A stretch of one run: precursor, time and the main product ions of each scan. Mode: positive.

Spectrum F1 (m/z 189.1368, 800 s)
| m/z | Abundance |
| ---: | ---: |
| 110.0646 | 116 |
| 118.9652 | 68 |
| 119.0738 | 76 |
| 121.0889 | 157 |
| 134.0983 | 578 |
| 135.0962 | 126 |
| 144.0867 | 133 |
| 145.0775 | 88 |
| 147.9271 | 74 |
| 148.1131 | 213 |
| 149.1192 | 586 |
| 150.1235 | 369 |
| 159.0930 | 135 |
| 160.1087 | 193 |
| 173.1073 | 129 |
| 174.1012 | 106 |
| 174.1301 | 102 |
| 175.1334 | 118 |
| 186.9940 | 64 |
| 187.1192 | 80 |
| 189.1396 | 1000 |

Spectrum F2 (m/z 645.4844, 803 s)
| m/z | Abundance |
| ---: | ---: |
| 176.9511 | 37 |
| 184.8985 | 47 |
| 200.9613 | 46 |
| 226.9561 | 49 |
| 243.2067 | 43 |
| 261.1327 | 45 |
| 270.9748 | 43 |
| 312.3220 | 35 |
| 362.9380 | 68 |
| 388.9031 | 45 |
| 403.2845 | 41 |
| 471.3634 | 45 |
| 498.9112 | 48 |
| 522.8497 | 39 |
| 602.5215 | 38 |
| 603.0492 | 42 |
| 630.5437 | 48 |
| 642.6081 | 49 |
| 642.9529 | 38 |
| 643.4062 | 39 |
| 643.5860 | 37 |
| 645.4901 | 1000 |

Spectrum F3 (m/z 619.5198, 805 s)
| m/z | Abundance |
| ---: | ---: |
| 126.0016 | 121 |
| 127.9954 | 117 |
| 130.1615 | 113 |
| 188.0183 | 125 |
| 226.9483 | 113 |
| 273.9116 | 119 |
| 285.9514 | 146 |
| 289.9403 | 121 |
| 290.9240 | 208 |
| 334.9435 | 133 |
| 351.9588 | 138 |
| 356.9610 | 113 |
| 411.9769 | 208 |
| 413.9778 | 144 |
| 455.9866 | 160 |
| 475.9885 | 273 |
| 477.9938 | 160 |
| 540.0066 | 1000 |
| 558.0174 | 342 |
| 588.3124 | 125 |
| 616.5820 | 177 |
| 617.3799 | 165 |

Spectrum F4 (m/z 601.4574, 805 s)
| m/z | Abundance |
| ---: | ---: |
| 121.1041 | 107 |
| 134.9998 | 93 |
| 150.1303 | 89 |
| 158.9647 | 111 |
| 217.1052 | 169 |
| 226.9456 | 93 |
| 252.8772 | 115 |
| 254.9182 | 97 |
| 255.2233 | 107 |
| 270.9748 | 100 |
| 310.9168 | 102 |
| 312.8499 | 95 |
| 394.8845 | 124 |
| 396.8756 | 102 |
| 402.8411 | 128 |
| 415.2704 | 93 |
| 472.9593 | 129 |
| 530.8760 | 188 |
| 533.8654 | 102 |
| 566.3642 | 113 |
| 599.9109 | 89 |
| 601.4637 | 1000 |

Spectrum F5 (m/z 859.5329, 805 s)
| m/z | Abundance |
| ---: | ---: |
| 150.1289 | 298 |
| 200.9516 | 153 |
| 226.9516 | 165 |
| 244.9794 | 94 |
| 293.1443 | 98 |
| 310.2013 | 94 |
| 310.3036 | 90 |
| 328.9343 | 93 |
| 378.9556 | 90 |
| 405.1212 | 109 |
| 420.8998 | 117 |
| 588.8194 | 94 |
| 603.2997 | 123 |
| 604.3055 | 88 |
| 659.3335 | 121 |
| 659.3646 | 145 |
| 677.6562 | 93 |
| 686.6151 | 88 |
| 686.8184 | 88 |
| 838.6974 | 90 |
| 855.7397 | 88 |
| 859.5324 | 1000 |

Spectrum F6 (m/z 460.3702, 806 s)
| m/z | Abundance |
| ---: | ---: |
| 120.9880 | 78 |
| 125.0562 | 81 |
| 129.9845 | 59 |
| 136.0020 | 87 |
| 149.0279 | 71 |
| 158.9622 | 87 |
| 177.1153 | 87 |
| 200.9502 | 96 |
| 226.9546 | 119 |
| 255.9328 | 70 |
| 265.9545 | 90 |
| 268.9572 | 78 |
| 326.8989 | 87 |
| 327.9605 | 64 |
| 351.0373 | 67 |
| 407.2912 | 71 |
| 413.3300 | 67 |
| 425.2784 | 81 |
| 433.8539 | 64 |
| 457.3176 | 70 |
| 458.3211 | 73 |
| 460.3743 | 1000 |

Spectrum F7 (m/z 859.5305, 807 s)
| m/z | Abundance |
| ---: | ---: |
| 134.0916 | 150 |
| 150.1245 | 343 |
| 151.1307 | 142 |
| 158.9667 | 130 |
| 208.2145 | 133 |
| 221.0863 | 133 |
| 226.9474 | 138 |
| 293.3065 | 138 |
| 311.3135 | 164 |
| 385.3751 | 145 |
| 427.9051 | 181 |
| 447.8924 | 142 |
| 461.3839 | 150 |
| 557.8710 | 155 |
| 603.2986 | 360 |
| 604.3076 | 200 |
| 632.3243 | 135 |
| 660.3615 | 140 |
| 678.6646 | 169 |
| 838.7032 | 191 |
| 857.6462 | 135 |
| 859.5376 | 1000 |

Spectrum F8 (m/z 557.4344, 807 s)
| m/z | Abundance |
| ---: | ---: |
| 158.9668 | 182 |
| 175.0317 | 107 |
| 216.9202 | 88 |
| 218.9137 | 86 |
| 226.9510 | 152 |
| 270.9749 | 83 |
| 352.8983 | 129 |
| 354.8698 | 67 |
| 354.8979 | 72 |
| 355.9240 | 67 |
| 362.9251 | 155 |
| 364.9884 | 73 |
| 386.7398 | 101 |
| 394.8522 | 86 |
| 420.8901 | 174 |
| 421.8911 | 69 |
| 497.3434 | 89 |
| 537.2598 | 102 |
| 554.8420 | 81 |
| 554.8947 | 80 |
| 555.4340 | 110 |
| 557.4362 | 1000 |

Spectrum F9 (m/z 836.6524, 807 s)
| m/z | Abundance |
| ---: | ---: |
| 136.1064 | 154 |
| 146.9820 | 281 |
| 150.1267 | 170 |
| 151.1320 | 170 |
| 200.9530 | 138 |
| 226.9527 | 530 |
| 270.9694 | 249 |
| 448.9309 | 178 |
| 526.8439 | 154 |
| 600.8326 | 149 |
| 622.8613 | 146 |
| 629.1104 | 141 |
| 631.5838 | 151 |
| 652.5939 | 456 |
| 655.6069 | 244 |
| 656.6047 | 162 |
| 702.8551 | 233 |
| 707.6385 | 141 |
| 711.4608 | 146 |
| 764.4291 | 141 |
| 834.5945 | 244 |
| 836.6566 | 1000 |

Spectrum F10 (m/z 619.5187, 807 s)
| m/z | Abundance |
| ---: | ---: |
| 137.1230 | 137 |
| 226.9530 | 186 |
| 247.9348 | 139 |
| 292.9288 | 141 |
| 309.9507 | 188 |
| 329.9616 | 225 |
| 331.9542 | 291 |
| 351.9636 | 143 |
| 353.9544 | 238 |
| 391.9772 | 195 |
| 393.9676 | 126 |
| 413.9725 | 308 |
| 416.8943 | 219 |
| 455.9893 | 240 |
| 456.9823 | 184 |
| 477.9931 | 229 |
| 540.0107 | 1000 |
| 558.0151 | 465 |
| 602.0261 | 189 |
| 615.5715 | 130 |
| 616.5858 | 135 |
| 619.5237 | 248 |

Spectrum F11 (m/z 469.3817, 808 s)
| m/z | Abundance |
| ---: | ---: |
| 200.9502 | 37 |
| 226.9563 | 38 |
| 227.9660 | 34 |
| 231.0806 | 35 |
| 242.2534 | 48 |
| 243.2503 | 36 |
| 265.9672 | 113 |
| 268.9509 | 46 |
| 334.2328 | 30 |
| 344.8011 | 42 |
| 378.2472 | 36 |
| 427.2825 | 39 |
| 428.2871 | 39 |
| 433.6510 | 31 |
| 448.3662 | 35 |
| 452.3828 | 36 |
| 466.5038 | 134 |
| 467.3572 | 48 |
| 467.4940 | 148 |
| 467.5421 | 39 |
| 467.8360 | 45 |
| 469.3836 | 1000 |

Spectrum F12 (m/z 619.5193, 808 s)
| m/z | Abundance |
| ---: | ---: |
| 136.1112 | 226 |
| 226.9514 | 199 |
| 269.9415 | 236 |
| 274.9315 | 216 |
| 292.9240 | 203 |
| 309.9632 | 199 |
| 331.9496 | 581 |
| 349.9647 | 220 |
| 351.9641 | 263 |
| 373.9681 | 365 |
| 393.9718 | 469 |
| 396.4121 | 240 |
| 413.9818 | 834 |
| 456.0002 | 429 |
| 475.9922 | 503 |
| 477.9908 | 490 |
| 540.0034 | 1000 |
| 558.0128 | 328 |
| 616.5771 | 247 |
| 616.6240 | 291 |
| 617.5911 | 230 |
| 619.5271 | 388 |

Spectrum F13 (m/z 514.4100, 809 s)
| m/z | Abundance |
| ---: | ---: |
| 129.9886 | 562 |
| 135.0082 | 290 |
| 187.1489 | 346 |
| 235.1950 | 203 |
| 242.9276 | 313 |
| 243.9424 | 226 |
| 252.9647 | 226 |
| 257.2193 | 286 |
| 257.2592 | 249 |
| 270.9684 | 221 |
| 307.9657 | 240 |
| 309.9947 | 203 |
| 362.9249 | 267 |
| 377.0135 | 203 |
| 378.9636 | 212 |
| 449.1335 | 212 |
| 455.3338 | 267 |
| 474.4193 | 240 |
| 495.4344 | 253 |
| 511.4541 | 230 |
| 512.4222 | 217 |
| 514.4135 | 1000 |

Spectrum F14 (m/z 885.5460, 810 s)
| m/z | Abundance |
| ---: | ---: |
| 96.9210 | 144 |
| 135.0036 | 135 |
| 151.1272 | 213 |
| 173.1412 | 120 |
| 200.9543 | 144 |
| 226.9508 | 202 |
| 243.9399 | 184 |
| 264.9773 | 131 |
| 265.9630 | 207 |
| 270.9792 | 118 |
| 286.9048 | 120 |
| 401.2252 | 120 |
| 509.0311 | 149 |
| 541.4846 | 116 |
| 583.8849 | 140 |
| 586.9716 | 118 |
| 603.2940 | 251 |
| 685.3857 | 167 |
| 783.5311 | 142 |
| 803.8329 | 118 |
| 883.7085 | 178 |
| 885.5534 | 1000 |

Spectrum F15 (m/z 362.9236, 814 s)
| m/z | Abundance |
| ---: | ---: |
| 158.9625 | 969 |
| 226.9508 | 1000 |
| 227.0024 | 102 |
| 227.1644 | 53 |
| 227.1914 | 51 |
| 227.9613 | 104 |
| 293.0627 | 102 |
| 294.9839 | 109 |
| 296.9081 | 124 |
| 297.2031 | 95 |
| 342.3111 | 62 |
| 361.1623 | 98 |

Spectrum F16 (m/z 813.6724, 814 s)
| m/z | Abundance |
| ---: | ---: |
| 134.9390 | 139 |
| 136.1112 | 126 |
| 140.1466 | 137 |
| 149.1203 | 147 |
| 150.1278 | 506 |
| 158.9666 | 222 |
| 177.1472 | 122 |
| 184.0728 | 1000 |
| 185.0822 | 137 |
| 200.9483 | 184 |
| 218.1048 | 130 |
| 226.9508 | 207 |
| 228.1343 | 128 |
| 264.2691 | 135 |
| 265.2819 | 137 |
| 492.5457 | 130 |
| 686.8762 | 135 |
| 745.4550 | 141 |
| 797.8741 | 162 |
| 810.7106 | 124 |
| 811.6566 | 135 |
| 813.6794 | 502 |

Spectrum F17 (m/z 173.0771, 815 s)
| m/z | Abundance |
| ---: | ---: |
| 134.0962 | 57 |
| 135.1029 | 49 |
| 144.0650 | 69 |
| 149.0692 | 33 |
| 158.0977 | 130 |
| 160.0996 | 71 |
| 161.1174 | 68 |
| 171.0993 | 34 |
| 173.0803 | 1000 |

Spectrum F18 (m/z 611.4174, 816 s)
| m/z | Abundance |
| ---: | ---: |
| 132.9900 | 108 |
| 158.9597 | 121 |
| 173.0799 | 182 |
| 200.9498 | 184 |
| 216.9278 | 188 |
| 226.9633 | 121 |
| 271.9848 | 110 |
| 284.2611 | 99 |
| 332.9857 | 108 |
| 404.9055 | 179 |
| 472.8928 | 114 |
| 475.9451 | 103 |
| 477.8192 | 103 |
| 478.8291 | 97 |
| 481.0352 | 99 |
| 510.8239 | 108 |
| 540.8794 | 139 |
| 544.8610 | 99 |
| 607.8779 | 116 |
| 608.7516 | 128 |
| 609.4459 | 101 |
| 611.4190 | 1000 |

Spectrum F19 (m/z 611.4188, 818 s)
| m/z | Abundance |
| ---: | ---: |
| 135.0011 | 123 |
| 200.9536 | 268 |
| 201.0912 | 108 |
| 202.9865 | 116 |
| 216.9185 | 114 |
| 226.9532 | 266 |
| 245.0786 | 123 |
| 264.2712 | 202 |
| 270.9758 | 136 |
| 336.9449 | 143 |
| 338.9352 | 158 |
| 442.2845 | 121 |
| 493.5423 | 136 |
| 498.8888 | 110 |
| 539.3281 | 130 |
| 588.3073 | 132 |
| 590.5783 | 123 |
| 591.6428 | 178 |
| 606.2643 | 130 |
| 608.5205 | 114 |
| 609.4370 | 176 |
| 611.4188 | 1000 |

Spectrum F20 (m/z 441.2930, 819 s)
| m/z | Abundance |
| ---: | ---: |
| 170.9666 | 151 |
| 185.0204 | 120 |
| 315.1669 | 96 |
| 359.9566 | 69 |
| 372.1370 | 120 |
| 376.3181 | 93 |
| 381.0041 | 98 |
| 385.0666 | 76 |
| 401.0217 | 84 |
| 403.0129 | 122 |
| 433.8208 | 67 |
| 437.9509 | 64 |
| 438.2384 | 89 |
| 439.3390 | 91 |
| 441.2970 | 1000 |

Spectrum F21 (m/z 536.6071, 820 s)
| m/z | Abundance |
| ---: | ---: |
| 129.9913 | 87 |
| 135.0058 | 104 |
| 238.1433 | 87 |
| 260.9302 | 86 |
| 265.9564 | 87 |
| 270.3167 | 142 |
| 284.2991 | 120 |
| 284.3383 | 195 |
| 322.8983 | 98 |
| 334.2399 | 82 |
| 336.9223 | 98 |
| 338.3786 | 82 |
| 404.9129 | 80 |
| 467.3150 | 82 |
| 482.5292 | 89 |
| 492.5659 | 82 |
| 493.5514 | 82 |
| 521.4991 | 82 |
| 534.4105 | 89 |
| 534.4633 | 107 |
| 534.5674 | 82 |
| 536.6127 | 1000 |

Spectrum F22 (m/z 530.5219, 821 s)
| m/z | Abundance |
| ---: | ---: |
| 129.9913 | 49 |
| 135.0036 | 53 |
| 200.9540 | 57 |
| 219.0196 | 49 |
| 226.9500 | 85 |
| 237.2289 | 43 |
| 255.2391 | 46 |
| 258.0416 | 58 |
| 258.9169 | 50 |
| 265.9668 | 51 |
| 326.8938 | 43 |
| 327.2652 | 43 |
| 336.9304 | 54 |
| 374.3053 | 43 |
| 394.8956 | 54 |
| 453.3015 | 57 |
| 486.9590 | 53 |
| 487.3895 | 46 |
| 493.5247 | 64 |
| 528.4361 | 122 |
| 528.5587 | 95 |
| 530.5271 | 1000 |

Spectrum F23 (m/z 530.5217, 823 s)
| m/z | Abundance |
| ---: | ---: |
| 135.0034 | 35 |
| 158.9639 | 51 |
| 173.0846 | 29 |
| 184.8931 | 30 |
| 226.9502 | 123 |
| 258.9151 | 34 |
| 261.1262 | 30 |
| 270.9741 | 62 |
| 294.3106 | 40 |
| 296.8598 | 30 |
| 324.3231 | 35 |
| 352.3680 | 30 |
| 363.2110 | 30 |
| 375.2800 | 36 |
| 394.8916 | 32 |
| 397.0777 | 41 |
| 450.0530 | 32 |
| 472.3014 | 32 |
| 527.4276 | 53 |
| 528.4305 | 119 |
| 528.5506 | 89 |
| 530.5265 | 1000 |

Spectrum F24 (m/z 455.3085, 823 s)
| m/z | Abundance |
| ---: | ---: |
| 175.0185 | 143 |
| 184.8904 | 154 |
| 190.9248 | 136 |
| 252.9898 | 88 |
| 296.3285 | 99 |
| 329.1636 | 81 |
| 387.2055 | 94 |
| 408.9474 | 107 |
| 411.1559 | 90 |
| 411.3739 | 92 |
| 413.3420 | 57 |
| 414.2691 | 121 |
| 415.0188 | 61 |
| 417.2924 | 114 |
| 449.4748 | 64 |
| 451.8069 | 57 |
| 453.3079 | 96 |
| 453.3947 | 77 |
| 453.4879 | 167 |
| 455.3138 | 1000 |

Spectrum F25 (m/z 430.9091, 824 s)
| m/z | Abundance |
| ---: | ---: |
| 90.9878 | 71 |
| 148.1230 | 81 |
| 149.0254 | 59 |
| 158.9645 | 129 |
| 161.0163 | 83 |
| 182.0867 | 93 |
| 226.9519 | 1000 |
| 226.9872 | 51 |
| 227.9544 | 69 |
| 228.9494 | 64 |
| 251.2391 | 100 |
| 259.1233 | 90 |
| 294.9392 | 61 |
| 295.8593 | 59 |
| 360.9918 | 52 |
| 362.9143 | 62 |
| 363.1428 | 86 |
| 384.2740 | 47 |
| 410.3372 | 65 |
| 428.3126 | 48 |
| 428.4650 | 54 |
| 429.3099 | 52 |

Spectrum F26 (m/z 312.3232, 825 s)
| m/z | Abundance |
| ---: | ---: |
| 107.9678 | 91 |
| 158.9649 | 113 |
| 172.1813 | 87 |
| 226.9542 | 50 |
| 242.8902 | 93 |
| 243.9331 | 108 |
| 264.2745 | 63 |
| 268.2950 | 78 |
| 269.3098 | 80 |
| 270.1040 | 93 |
| 281.1090 | 149 |
| 296.3114 | 145 |
| 297.1513 | 71 |
| 310.0120 | 158 |
| 310.1311 | 102 |
| 310.3097 | 156 |
| 312.3251 | 1000 |

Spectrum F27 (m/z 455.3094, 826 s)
| m/z | Abundance |
| ---: | ---: |
| 135.0058 | 36 |
| 184.8905 | 40 |
| 190.1448 | 38 |
| 216.9219 | 29 |
| 230.1165 | 50 |
| 238.2540 | 51 |
| 250.0452 | 37 |
| 252.8697 | 32 |
| 261.1296 | 44 |
| 280.2990 | 41 |
| 315.1578 | 36 |
| 317.9185 | 52 |
| 320.8668 | 38 |
| 329.1836 | 47 |
| 388.9034 | 38 |
| 450.0365 | 35 |
| 452.4844 | 43 |
| 453.2806 | 46 |
| 453.3696 | 36 |
| 453.4756 | 41 |
| 453.5193 | 33 |
| 455.3105 | 1000 |

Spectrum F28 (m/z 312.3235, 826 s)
| m/z | Abundance |
| ---: | ---: |
| 107.9658 | 113 |
| 158.9673 | 122 |
| 176.0655 | 85 |
| 266.2909 | 71 |
| 269.1532 | 148 |
| 296.1335 | 87 |
| 310.1629 | 63 |
| 310.2050 | 91 |
| 310.3101 | 159 |
| 312.3265 | 1000 |

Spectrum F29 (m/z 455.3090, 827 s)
| m/z | Abundance |
| ---: | ---: |
| 135.0036 | 75 |
| 158.9636 | 122 |
| 175.1056 | 76 |
| 186.8958 | 85 |
| 192.9184 | 73 |
| 226.9542 | 89 |
| 315.1424 | 59 |
| 315.1671 | 60 |
| 318.8737 | 55 |
| 322.7841 | 50 |
| 329.1729 | 51 |
| 345.9181 | 77 |
| 385.1761 | 48 |
| 388.9899 | 52 |
| 391.9473 | 55 |
| 394.3346 | 62 |
| 439.3726 | 52 |
| 452.4930 | 50 |
| 453.1706 | 65 |
| 453.2130 | 85 |
| 453.3571 | 64 |
| 455.3150 | 1000 |

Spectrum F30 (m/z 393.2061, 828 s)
| m/z | Abundance |
| ---: | ---: |
| 129.9937 | 76 |
| 135.1053 | 128 |
| 175.9520 | 66 |
| 195.1250 | 70 |
| 219.0965 | 126 |
| 226.9700 | 85 |
| 241.1628 | 78 |
| 257.9236 | 50 |
| 265.9631 | 72 |
| 268.9542 | 85 |
| 299.0828 | 62 |
| 322.9808 | 79 |
| 328.2203 | 68 |
| 342.3443 | 87 |
| 389.2019 | 72 |
| 390.3807 | 110 |
| 391.1852 | 105 |
| 391.2423 | 95 |
| 391.2812 | 83 |
| 391.3486 | 83 |
| 393.2073 | 1000 |

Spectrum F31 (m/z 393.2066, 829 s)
| m/z | Abundance |
| ---: | ---: |
| 129.9913 | 125 |
| 135.0058 | 111 |
| 158.9623 | 105 |
| 184.0742 | 93 |
| 191.0542 | 70 |
| 213.1309 | 84 |
| 226.9501 | 107 |
| 243.9430 | 121 |
| 331.1763 | 74 |
| 347.0107 | 88 |
| 352.9080 | 99 |
| 353.1698 | 58 |
| 353.2333 | 82 |
| 368.1740 | 89 |
| 391.1516 | 93 |
| 391.1870 | 103 |
| 393.2093 | 1000 |

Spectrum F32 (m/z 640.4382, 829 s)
| m/z | Abundance |
| ---: | ---: |
| 136.1129 | 243 |
| 137.1044 | 126 |
| 150.1213 | 119 |
| 211.0904 | 117 |
| 216.9281 | 114 |
| 218.1061 | 180 |
| 218.9255 | 129 |
| 265.9662 | 119 |
| 268.3017 | 114 |
| 283.2577 | 153 |
| 292.8786 | 131 |
| 302.9015 | 114 |
| 336.9281 | 131 |
| 336.9817 | 151 |
| 380.9591 | 131 |
| 437.9427 | 146 |
| 447.9153 | 134 |
| 472.9248 | 209 |
| 487.3590 | 114 |
| 637.5649 | 146 |
| 638.6910 | 124 |
| 640.4421 | 1000 |

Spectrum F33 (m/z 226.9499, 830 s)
| m/z | Abundance |
| ---: | ---: |
| 97.1014 | 459 |
| 100.9572 | 469 |
| 111.0753 | 531 |
| 114.0907 | 510 |
| 116.9527 | 429 |
| 158.9598 | 439 |
| 168.0645 | 449 |
| 170.0960 | 429 |
| 183.1034 | 714 |
| 184.2011 | 398 |
| 184.9907 | 449 |
| 185.1044 | 1000 |
| 186.1103 | 531 |
| 197.1066 | 357 |

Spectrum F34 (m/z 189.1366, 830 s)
| m/z | Abundance |
| ---: | ---: |
| 134.0959 | 476 |
| 135.0996 | 83 |
| 135.8396 | 39 |
| 137.1067 | 64 |
| 145.0869 | 152 |
| 148.1110 | 69 |
| 149.1185 | 656 |
| 150.1222 | 102 |
| 173.1097 | 79 |
| 174.1255 | 106 |
| 189.1398 | 1000 |

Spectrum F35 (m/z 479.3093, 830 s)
| m/z | Abundance |
| ---: | ---: |
| 107.9637 | 58 |
| 127.0359 | 75 |
| 183.0199 | 73 |
| 205.0020 | 66 |
| 216.9219 | 55 |
| 217.1124 | 80 |
| 226.9491 | 63 |
| 266.0961 | 66 |
| 270.0323 | 61 |
| 275.1648 | 60 |
| 276.8775 | 78 |
| 280.0891 | 103 |
| 312.0807 | 92 |
| 317.1664 | 71 |
| 335.1466 | 92 |
| 336.3537 | 66 |
| 365.8788 | 78 |
| 415.0557 | 67 |
| 476.3198 | 63 |
| 476.7325 | 77 |
| 477.3280 | 56 |
| 479.3125 | 1000 |

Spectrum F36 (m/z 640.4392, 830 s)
| m/z | Abundance |
| ---: | ---: |
| 94.0815 | 163 |
| 135.0025 | 161 |
| 150.1270 | 183 |
| 158.9613 | 141 |
| 167.9897 | 152 |
| 174.9607 | 186 |
| 217.1007 | 125 |
| 217.9314 | 191 |
| 228.9616 | 147 |
| 252.8760 | 139 |
| 261.1104 | 133 |
| 336.9923 | 127 |
| 367.9374 | 144 |
| 459.2534 | 127 |
| 471.2125 | 141 |
| 501.9478 | 136 |
| 531.2523 | 163 |
| 593.6055 | 172 |
| 637.6755 | 141 |
| 638.5805 | 139 |
| 638.6909 | 141 |
| 640.4476 | 1000 |

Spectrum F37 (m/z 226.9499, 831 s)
| m/z | Abundance |
| ---: | ---: |
| 128.1397 | 446 |
| 128.9656 | 375 |
| 139.0478 | 393 |
| 157.9753 | 331 |
| 158.9646 | 536 |
| 166.0684 | 706 |
| 170.0987 | 339 |
| 172.1136 | 607 |
| 184.2046 | 590 |
| 185.1045 | 1000 |
| 186.9775 | 482 |
| 198.1307 | 375 |
| 210.1172 | 402 |
| 211.1165 | 348 |
| 225.1333 | 500 |

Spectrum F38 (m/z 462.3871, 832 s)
| m/z | Abundance |
| ---: | ---: |
| 129.9846 | 78 |
| 135.0105 | 91 |
| 158.9660 | 77 |
| 173.0758 | 66 |
| 192.9906 | 78 |
| 226.9513 | 122 |
| 237.8826 | 48 |
| 250.9178 | 84 |
| 260.9529 | 72 |
| 261.9698 | 53 |
| 326.9200 | 70 |
| 358.9608 | 81 |
| 393.2146 | 150 |
| 394.2043 | 69 |
| 436.2869 | 102 |
| 455.9712 | 70 |
| 459.4258 | 89 |
| 460.3589 | 53 |
| 460.3907 | 50 |
| 460.4272 | 55 |
| 460.7946 | 112 |
| 462.3912 | 1000 |

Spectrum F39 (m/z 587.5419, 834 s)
| m/z | Abundance |
| ---: | ---: |
| 150.1231 | 77 |
| 158.9672 | 124 |
| 190.1720 | 74 |
| 200.9557 | 75 |
| 244.9758 | 82 |
| 246.2296 | 86 |
| 268.3047 | 107 |
| 323.9110 | 75 |
| 338.3345 | 103 |
| 349.1789 | 96 |
| 363.9130 | 103 |
| 420.8820 | 77 |
| 509.3628 | 103 |
| 518.9840 | 84 |
| 544.4612 | 82 |
| 557.9646 | 77 |
| 584.3971 | 86 |
| 584.5468 | 82 |
| 585.4692 | 250 |
| 585.5750 | 81 |
| 586.0359 | 81 |
| 587.5458 | 1000 |

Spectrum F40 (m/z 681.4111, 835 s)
| m/z | Abundance |
| ---: | ---: |
| 129.9844 | 128 |
| 135.1029 | 307 |
| 148.1205 | 146 |
| 150.1281 | 1000 |
| 151.1328 | 160 |
| 152.1367 | 135 |
| 173.0729 | 151 |
| 205.9490 | 162 |
| 226.9586 | 151 |
| 239.9648 | 151 |
| 325.0803 | 245 |
| 325.1407 | 124 |
| 327.0671 | 197 |
| 382.1445 | 238 |
| 410.8592 | 124 |
| 426.3008 | 133 |
| 474.9254 | 146 |
| 545.1395 | 149 |
| 568.8247 | 124 |
| 589.5485 | 124 |
| 679.5359 | 140 |
| 681.4164 | 559 |

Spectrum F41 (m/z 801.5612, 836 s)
| m/z | Abundance |
| ---: | ---: |
| 135.1052 | 56 |
| 150.1290 | 146 |
| 151.1289 | 66 |
| 158.9647 | 62 |
| 217.1093 | 62 |
| 226.9529 | 67 |
| 250.9080 | 67 |
| 256.9717 | 56 |
| 264.2647 | 54 |
| 292.9567 | 62 |
| 354.3374 | 55 |
| 392.0374 | 70 |
| 462.8640 | 67 |
| 464.8829 | 71 |
| 530.8574 | 60 |
| 581.0937 | 61 |
| 599.3210 | 55 |
| 621.4859 | 54 |
| 794.7900 | 67 |
| 798.5858 | 55 |
| 799.6119 | 85 |
| 801.5668 | 1000 |

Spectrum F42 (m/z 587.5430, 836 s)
| m/z | Abundance |
| ---: | ---: |
| 135.0080 | 97 |
| 150.1268 | 77 |
| 158.9622 | 65 |
| 226.8733 | 80 |
| 226.9529 | 118 |
| 254.8863 | 68 |
| 270.9764 | 74 |
| 288.2004 | 66 |
| 313.1948 | 85 |
| 324.9506 | 79 |
| 342.8596 | 59 |
| 352.8816 | 65 |
| 380.9456 | 127 |
| 422.1689 | 62 |
| 449.9897 | 66 |
| 475.9763 | 63 |
| 541.3868 | 62 |
| 544.4009 | 63 |
| 567.3779 | 66 |
| 585.3839 | 79 |
| 585.4609 | 399 |
| 587.5453 | 1000 |

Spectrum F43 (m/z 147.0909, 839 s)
| m/z | Abundance |
| ---: | ---: |
| 103.9550 | 88 |
| 105.9528 | 68 |
| 120.0802 | 145 |
| 121.9673 | 185 |
| 123.9654 | 122 |
| 131.9608 | 79 |
| 133.9599 | 109 |
| 134.0976 | 233 |
| 135.1047 | 1000 |
| 136.1080 | 92 |
| 147.0912 | 78 |

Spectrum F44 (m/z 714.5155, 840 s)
| m/z | Abundance |
| ---: | ---: |
| 135.0033 | 52 |
| 136.1178 | 67 |
| 150.1279 | 159 |
| 172.1132 | 49 |
| 203.0686 | 43 |
| 217.1003 | 42 |
| 232.9110 | 49 |
| 236.9957 | 42 |
| 265.9560 | 54 |
| 270.9679 | 63 |
| 333.2831 | 49 |
| 336.3348 | 52 |
| 336.9300 | 53 |
| 442.9079 | 43 |
| 444.9290 | 45 |
| 468.2871 | 46 |
| 643.9921 | 50 |
| 645.5405 | 92 |
| 711.3907 | 42 |
| 711.5084 | 45 |
| 712.6485 | 46 |
| 714.5168 | 1000 |

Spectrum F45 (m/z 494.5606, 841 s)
| m/z | Abundance |
| ---: | ---: |
| 137.0133 | 24 |
| 149.0277 | 18 |
| 151.0413 | 23 |
| 216.9157 | 22 |
| 224.1028 | 37 |
| 226.9451 | 19 |
| 242.2505 | 31 |
| 242.2841 | 40 |
| 243.2694 | 19 |
| 245.1066 | 19 |
| 270.2821 | 77 |
| 270.3139 | 54 |
| 271.3225 | 19 |
| 300.3330 | 22 |
| 313.0890 | 20 |
| 349.0821 | 19 |
| 355.0756 | 22 |
| 437.2219 | 21 |
| 454.9934 | 21 |
| 474.3579 | 20 |
| 492.5213 | 21 |
| 494.5638 | 1000 |

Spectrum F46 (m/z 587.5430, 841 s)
| m/z | Abundance |
| ---: | ---: |
| 132.9876 | 46 |
| 135.0010 | 46 |
| 167.9921 | 52 |
| 185.9798 | 44 |
| 213.1655 | 42 |
| 296.3336 | 53 |
| 296.9453 | 45 |
| 314.9970 | 57 |
| 318.0527 | 41 |
| 369.2130 | 49 |
| 430.9029 | 41 |
| 452.8564 | 49 |
| 506.2188 | 41 |
| 541.4468 | 49 |
| 552.7865 | 44 |
| 557.4944 | 48 |
| 575.1740 | 41 |
| 585.3614 | 47 |
| 585.4659 | 54 |
| 585.5540 | 41 |
| 586.0374 | 56 |
| 587.5469 | 1000 |

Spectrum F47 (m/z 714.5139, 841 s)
| m/z | Abundance |
| ---: | ---: |
| 150.1304 | 119 |
| 158.9698 | 143 |
| 221.9658 | 115 |
| 226.9494 | 172 |
| 269.2018 | 117 |
| 270.3132 | 110 |
| 378.9863 | 134 |
| 401.9305 | 148 |
| 469.3240 | 119 |
| 548.2291 | 107 |
| 551.5986 | 127 |
| 576.0096 | 115 |
| 644.9524 | 148 |
| 646.5454 | 115 |
| 647.5576 | 117 |
| 649.4027 | 107 |
| 676.8660 | 122 |
| 711.6528 | 155 |
| 712.5952 | 122 |
| 712.6641 | 129 |
| 712.9685 | 131 |
| 714.5216 | 1000 |

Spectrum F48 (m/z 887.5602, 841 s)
| m/z | Abundance |
| ---: | ---: |
| 150.1302 | 288 |
| 151.1243 | 129 |
| 216.9128 | 109 |
| 217.1004 | 114 |
| 226.9541 | 194 |
| 243.9469 | 138 |
| 286.9111 | 140 |
| 294.9459 | 151 |
| 362.9416 | 127 |
| 420.8775 | 120 |
| 518.4580 | 114 |
| 557.7435 | 129 |
| 563.4924 | 120 |
| 631.3211 | 183 |
| 659.3624 | 301 |
| 659.4016 | 111 |
| 691.8078 | 135 |
| 717.6312 | 127 |
| 725.5220 | 129 |
| 791.6172 | 109 |
| 847.6693 | 109 |
| 887.5667 | 1000 |

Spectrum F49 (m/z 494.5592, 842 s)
| m/z | Abundance |
| ---: | ---: |
| 112.1244 | 22 |
| 116.1105 | 23 |
| 149.0242 | 23 |
| 151.1369 | 29 |
| 156.9463 | 22 |
| 167.0340 | 22 |
| 217.1095 | 34 |
| 242.2474 | 40 |
| 242.2883 | 72 |
| 243.2458 | 23 |
| 243.2813 | 23 |
| 254.2758 | 23 |
| 256.2635 | 59 |
| 270.3130 | 25 |
| 285.2978 | 22 |
| 312.0795 | 27 |
| 312.3257 | 25 |
| 320.8560 | 27 |
| 340.3499 | 22 |
| 434.3806 | 26 |
| 476.4891 | 26 |
| 494.5640 | 1000 |

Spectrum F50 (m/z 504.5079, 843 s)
| m/z | Abundance |
| ---: | ---: |
| 129.9868 | 116 |
| 200.9531 | 137 |
| 218.0665 | 124 |
| 240.2580 | 144 |
| 243.9523 | 186 |
| 256.2622 | 124 |
| 270.9913 | 150 |
| 271.9717 | 124 |
| 280.2623 | 175 |
| 284.2888 | 144 |
| 305.2300 | 116 |
| 359.3151 | 139 |
| 388.8405 | 108 |
| 436.3614 | 126 |
| 437.2474 | 178 |
| 457.2722 | 113 |
| 465.3682 | 116 |
| 501.5146 | 245 |
| 502.3417 | 134 |
| 502.4278 | 232 |
| 502.8667 | 131 |
| 504.5112 | 1000 |

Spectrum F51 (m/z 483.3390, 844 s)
| m/z | Abundance |
| ---: | ---: |
| 150.1306 | 94 |
| 173.0731 | 99 |
| 200.9531 | 79 |
| 218.9226 | 110 |
| 276.9371 | 85 |
| 318.2128 | 72 |
| 329.1711 | 81 |
| 343.1363 | 74 |
| 376.9013 | 64 |
| 414.3059 | 63 |
| 416.3095 | 76 |
| 437.3557 | 74 |
| 441.3085 | 101 |
| 467.3754 | 66 |
| 478.4417 | 64 |
| 480.2326 | 90 |
| 480.5505 | 94 |
| 481.1882 | 98 |
| 481.2580 | 96 |
| 481.3672 | 81 |
| 481.5359 | 144 |
| 483.3440 | 1000 |

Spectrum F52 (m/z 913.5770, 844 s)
| m/z | Abundance |
| ---: | ---: |
| 135.0035 | 93 |
| 150.1245 | 112 |
| 175.0371 | 96 |
| 184.8905 | 77 |
| 200.9559 | 80 |
| 217.1095 | 96 |
| 261.1296 | 95 |
| 288.2108 | 95 |
| 347.0886 | 87 |
| 469.3259 | 680 |
| 470.3335 | 139 |
| 471.3296 | 136 |
| 481.6642 | 87 |
| 579.5408 | 79 |
| 712.9429 | 87 |
| 751.5227 | 184 |
| 752.5355 | 90 |
| 753.5350 | 77 |
| 794.4205 | 91 |
| 830.5543 | 79 |
| 910.6223 | 85 |
| 913.5854 | 1000 |

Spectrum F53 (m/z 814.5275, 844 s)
| m/z | Abundance |
| ---: | ---: |
| 150.1267 | 482 |
| 184.0718 | 195 |
| 216.9234 | 259 |
| 226.9453 | 323 |
| 266.9636 | 216 |
| 270.9721 | 181 |
| 311.1661 | 188 |
| 336.9196 | 195 |
| 337.9213 | 202 |
| 339.2910 | 195 |
| 492.5443 | 479 |
| 524.8177 | 184 |
| 542.9296 | 202 |
| 554.4741 | 270 |
| 677.6231 | 184 |
| 679.9616 | 181 |
| 747.4667 | 202 |
| 775.5563 | 582 |
| 776.5678 | 362 |
| 777.5544 | 188 |
| 811.6526 | 181 |
| 814.5314 | 1000 |

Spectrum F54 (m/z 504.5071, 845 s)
| m/z | Abundance |
| ---: | ---: |
| 135.0058 | 139 |
| 173.0783 | 176 |
| 223.0854 | 161 |
| 226.9477 | 176 |
| 252.8792 | 148 |
| 256.2641 | 269 |
| 278.2701 | 157 |
| 289.1779 | 176 |
| 294.9360 | 139 |
| 352.8893 | 127 |
| 368.3880 | 127 |
| 369.7912 | 154 |
| 371.1587 | 219 |
| 388.8484 | 139 |
| 392.9091 | 157 |
| 420.9066 | 198 |
| 437.2311 | 161 |
| 461.3456 | 127 |
| 463.3483 | 136 |
| 501.3357 | 182 |
| 502.9872 | 157 |
| 504.5145 | 1000 |

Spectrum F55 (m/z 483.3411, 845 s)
| m/z | Abundance |
| ---: | ---: |
| 133.0888 | 62 |
| 135.0013 | 45 |
| 150.1282 | 51 |
| 171.0005 | 43 |
| 173.0784 | 37 |
| 245.1133 | 38 |
| 260.9497 | 54 |
| 311.1382 | 58 |
| 329.1656 | 39 |
| 330.1702 | 36 |
| 348.9972 | 42 |
| 382.9102 | 42 |
| 410.3417 | 43 |
| 443.2440 | 50 |
| 443.3362 | 46 |
| 480.2764 | 34 |
| 480.4989 | 58 |
| 480.7999 | 42 |
| 481.2486 | 48 |
| 481.2917 | 49 |
| 481.3543 | 47 |
| 483.3444 | 1000 |

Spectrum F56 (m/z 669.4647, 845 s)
| m/z | Abundance |
| ---: | ---: |
| 136.1141 | 118 |
| 150.1259 | 109 |
| 162.1372 | 109 |
| 173.0810 | 130 |
| 183.9663 | 99 |
| 200.9550 | 219 |
| 218.1078 | 130 |
| 226.9527 | 162 |
| 242.9215 | 122 |
| 283.2617 | 151 |
| 284.2647 | 101 |
| 294.9416 | 133 |
| 311.2955 | 276 |
| 334.8481 | 93 |
| 391.3407 | 126 |
| 451.1647 | 101 |
| 469.3192 | 143 |
| 534.9332 | 112 |
| 621.0204 | 97 |
| 638.5204 | 105 |
| 665.6010 | 99 |
| 669.4595 | 1000 |

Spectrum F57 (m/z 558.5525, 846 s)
| m/z | Abundance |
| ---: | ---: |
| 150.1282 | 92 |
| 158.9649 | 301 |
| 216.9184 | 123 |
| 218.1195 | 133 |
| 265.9646 | 90 |
| 286.0695 | 100 |
| 294.9259 | 102 |
| 297.2031 | 110 |
| 336.9161 | 94 |
| 352.9041 | 184 |
| 357.3374 | 88 |
| 362.9422 | 102 |
| 490.9774 | 98 |
| 493.3263 | 102 |
| 516.5151 | 286 |
| 517.5222 | 104 |
| 518.9802 | 112 |
| 525.8306 | 125 |
| 555.4062 | 133 |
| 556.4761 | 100 |
| 556.5822 | 123 |
| 558.5559 | 1000 |

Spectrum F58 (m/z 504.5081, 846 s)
| m/z | Abundance |
| ---: | ---: |
| 135.0082 | 129 |
| 185.8797 | 134 |
| 216.9307 | 168 |
| 268.2953 | 362 |
| 286.3220 | 105 |
| 311.3067 | 110 |
| 311.9355 | 121 |
| 320.8883 | 123 |
| 332.1404 | 110 |
| 389.8932 | 142 |
| 392.8856 | 150 |
| 397.9789 | 118 |
| 437.1848 | 110 |
| 447.3471 | 113 |
| 463.3528 | 108 |
| 501.3570 | 163 |
| 501.4674 | 134 |
| 501.5201 | 110 |
| 502.3008 | 126 |
| 502.3458 | 328 |
| 502.5234 | 131 |
| 504.5101 | 1000 |

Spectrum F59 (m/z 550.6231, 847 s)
| m/z | Abundance |
| ---: | ---: |
| 101.1133 | 23 |
| 107.9699 | 21 |
| 149.1348 | 28 |
| 150.1235 | 37 |
| 268.2919 | 21 |
| 284.9125 | 21 |
| 289.1813 | 27 |
| 298.3509 | 153 |
| 299.3523 | 41 |
| 313.1842 | 32 |
| 346.2326 | 24 |
| 350.1616 | 22 |
| 483.3421 | 101 |
| 484.3359 | 20 |
| 508.5486 | 29 |
| 509.5429 | 29 |
| 536.5589 | 22 |
| 546.0721 | 22 |
| 548.5182 | 22 |
| 548.5600 | 30 |
| 548.6129 | 30 |
| 550.6276 | 1000 |

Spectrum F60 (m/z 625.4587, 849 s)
| m/z | Abundance |
| ---: | ---: |
| 150.1286 | 232 |
| 158.9612 | 119 |
| 164.1451 | 128 |
| 206.9727 | 144 |
| 226.9516 | 119 |
| 247.9314 | 212 |
| 282.3129 | 113 |
| 289.9430 | 212 |
| 291.9391 | 128 |
| 391.8994 | 138 |
| 393.9717 | 123 |
| 435.9911 | 117 |
| 457.0080 | 115 |
| 457.9807 | 117 |
| 473.2014 | 181 |
| 476.0016 | 142 |
| 539.9995 | 206 |
| 614.8405 | 128 |
| 622.0253 | 1000 |
| 623.0347 | 241 |
| 623.9243 | 173 |
| 625.4609 | 286 |

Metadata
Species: Streptococcus oralis
Instrument: maXis
Sample: material: biofilm extract
Study: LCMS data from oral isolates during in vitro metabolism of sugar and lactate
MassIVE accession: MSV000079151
